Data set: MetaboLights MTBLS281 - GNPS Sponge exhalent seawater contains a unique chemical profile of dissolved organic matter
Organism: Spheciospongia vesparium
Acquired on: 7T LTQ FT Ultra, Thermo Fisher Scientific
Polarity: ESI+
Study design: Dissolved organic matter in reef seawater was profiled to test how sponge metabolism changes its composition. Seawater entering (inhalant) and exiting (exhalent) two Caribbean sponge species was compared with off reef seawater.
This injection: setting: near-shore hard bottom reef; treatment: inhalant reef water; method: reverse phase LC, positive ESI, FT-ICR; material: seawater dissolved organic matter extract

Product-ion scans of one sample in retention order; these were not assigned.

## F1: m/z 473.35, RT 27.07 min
299.2410	3
316.1638	3
327.1345	4
336.1323	2
357.0496	4
388.0080	3
402.1322	3
413.2151	73
414.1986	4
415.0581	5
427.1177	8
428.1825	6
429.2902	10
430.2307	9
431.1621	100
437.1812	9
443.8958	3
445.1190	8
446.2198	4
454.1001	6
455.1560	33
456.1979	16

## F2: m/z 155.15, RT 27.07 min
72.9278	100
94.9706	2
99.0537	4
109.0447	6
111.0166	8
112.9515	21
126.9805	7
136.9994	21
138.0139	11

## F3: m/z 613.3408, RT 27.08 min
417.1282	3
439.1997	4
441.4374	3
462.4071	2
500.3150	3
526.2282	3
540.0795	3
550.9993	4
551.6273	3
553.3787	3
567.2038	4
568.4575	3
569.1077	12
569.8548	8
571.2135	4
576.9651	6
578.3944	3
585.4359	4
594.2922	4
595.3575	34
596.2238	3
613.3394	100

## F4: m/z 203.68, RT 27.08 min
125.8951	68
134.0404	26
135.0448	19
144.1298	21
144.9755	13
148.0768	30
158.1987	22
158.9879	16
160.0163	42
160.9973	33
161.9512	70
163.1796	30
168.0127	17
173.9733	21
175.0533	61
176.0223	40
177.1253	10
185.0493	42
185.9185	100
186.9656	35
187.9852	33
189.1532	31

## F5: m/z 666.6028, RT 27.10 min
289.2368	14
321.2696	11
369.1781	15
378.2917	13
403.0564	14
415.0124	15
450.0529	16
535.1653	13
569.4158	12
585.1881	25
595.1487	29
596.2726	21
610.0768	27
620.3547	11
622.0659	27
623.0358	47
625.6803	15
627.8998	19
639.4888	12
648.0969	51
648.7225	12
649.3115	100

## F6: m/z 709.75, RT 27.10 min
298.1465	16
332.2811	14
347.3434	17
360.0313	32
383.2801	19
462.4649	17
535.1947	17
563.1935	15
581.6225	20
617.8315	15
628.0944	25
647.0936	25
651.2656	47
664.1969	22
666.2908	84
673.0370	35
682.0773	17
690.8177	21
691.3752	100
692.0630	66
693.2227	38
700.5444	15

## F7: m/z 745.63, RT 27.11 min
411.1597	34
415.0244	24
420.2946	25
461.8638	18
555.7330	20
569.3303	19
577.4631	17
599.6134	28
600.5439	17
621.9785	29
655.3569	22
664.6072	33
685.4561	15
690.4163	20
698.6428	22
700.2794	21
701.3884	41
702.1196	16
715.2949	26
717.3366	20
727.2007	100
728.3822	58

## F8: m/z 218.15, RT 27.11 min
126.0380	22
133.9765	8
135.9921	9
148.1387	21
158.2053	15
159.1967	11
160.0268	14
162.0609	10
167.8151	22
172.1334	9
173.9912	22
175.1236	16
176.1395	47
176.9283	24
186.0375	10
188.1419	18
189.0787	16
190.0392	37
191.0027	11
200.0356	100
201.1435	20
203.0769	16

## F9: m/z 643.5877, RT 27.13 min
323.0229	13
368.1684	12
368.9484	10
382.1033	10
438.2221	9
445.0911	11
487.2954	12
503.5153	9
513.4510	10
543.4391	13
583.2539	12
584.0900	26
584.7657	10
597.3248	24
599.1002	35
600.3005	19
602.3058	13
613.3721	20
614.8635	23
616.0571	18
625.1880	100
626.3925	41

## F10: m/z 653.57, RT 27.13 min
249.2323	23
369.0754	38
381.9871	28
383.3521	64
479.2239	22
491.2231	24
507.0110	38
514.7062	36
573.2184	24
585.2695	26
593.2527	35
595.2893	55
609.2850	32
610.1581	27
612.4387	20
617.2475	89
618.1232	20
619.1180	25
634.7102	55
635.3225	100
636.0487	67
637.5508	26

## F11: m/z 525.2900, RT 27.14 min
317.2881	9
328.1960	7
393.1104	10
437.2656	9
439.3800	7
453.1447	8
462.1906	7
463.4467	7
467.3891	10
478.3672	17
479.2046	14
480.2990	11
481.2355	33
482.3302	17
488.4147	14
489.1169	17
489.9280	11
497.1811	19
506.3650	11
507.2166	100
508.1877	42
515.3516	11

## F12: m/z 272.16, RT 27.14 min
169.0903	10
186.0513	14
198.0914	10
201.9649	9
212.1434	17
213.0596	29
214.2308	19
215.0541	7
216.2118	15
226.1070	28
227.1721	15
228.2083	35
229.1478	23
230.1161	29
231.1090	12
240.2252	8
243.1459	9
244.0972	41
245.2467	14
254.0607	100
255.1880	25
257.1966	13
